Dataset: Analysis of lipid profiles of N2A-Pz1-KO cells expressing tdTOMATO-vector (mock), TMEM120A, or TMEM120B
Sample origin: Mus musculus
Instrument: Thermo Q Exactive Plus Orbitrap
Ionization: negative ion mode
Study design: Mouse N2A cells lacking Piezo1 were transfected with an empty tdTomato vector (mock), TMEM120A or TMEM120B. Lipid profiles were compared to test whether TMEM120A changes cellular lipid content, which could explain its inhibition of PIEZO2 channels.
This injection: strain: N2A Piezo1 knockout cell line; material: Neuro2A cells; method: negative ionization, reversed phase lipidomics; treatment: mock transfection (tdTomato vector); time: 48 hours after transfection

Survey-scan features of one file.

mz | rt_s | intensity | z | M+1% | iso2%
647.5732 | 848 | 7.1e4 | - | - | -
908.3581 | 848 | 6.4e4 | - | - | -
599.5003 | 848 | 4.9e4 | - | - | -
600.5125 | 848 | 2.5e5 | - | - | -
880.6463 | 848 | 1.7e5 | - | - | -
849.3176 | 848 | 9.9e4 | - | - | -
474.2859 | 848 | 7.6e4 | - | - | -
741.5645 | 848 | 6.4e4 | - | - | -
788.9772 | 848 | 6.2e4 | - | - | -
572.4814 | 848 | 5.0e4 | - | - | -
515.3892 | 848 | 4.7e4 | - | - | -
896.6416 | 849 | 4.0e5 | - | - | -
600.4926 | 849 | 2.9e5 | 1 | 18 | -
921.6440 | 849 | 1.0e5 | - | - | -
834.5648 | 849 | 1.0e5 | - | - | -
681.5326 | 849 | 7.5e4 | - | - | -
715.5654 | 849 | 6.8e4 | - | - | -
841.6647 | 849 | 6.5e4 | - | - | -
1070.8769 | 849 | 5.2e4 | - | - | -
255.1602 | 849 | 5.0e4 | - | - | -
579.3937 | 849 | 2.0e5 | 1 | 35 | -
239.0597 | 849 | 1.1e5 | - | - | -
947.6631 | 849 | 7.1e4 | - | - | -
637.5047 | 849 | 5.4e4 | - | - | -
356.2805 | 849 | 5.2e4 | - | - | -
850.5623 | 850 | 1.6e5 | - | - | -
601.5158 | 850 | 1.0e5 | - | - | -
997.2550 | 850 | 8.0e4 | - | - | -
825.5811 | 850 | 7.6e4 | - | - | -
885.6450 | 850 | 7.4e4 | - | - | -
289.0305 | 850 | 5.9e4 | - | - | -
201.0255 | 850 | 5.8e4 | - | - | -
627.5318 | 850 | 3.2e5 | - | - | -
740.5608 | 850 | 1.3e5 | - | - | -
700.5457 | 850 | 9.5e4 | - | - | -
832.6648 | 850 | 6.3e4 | - | - | -
575.4448 | 850 | 6.0e4 | - | - | -
643.4959 | 851 | 1.2e5 | - | - | -
626.5281 | 851 | 1.2e5 | - | - | -
652.5796 | 851 | 1.2e5 | - | - | -
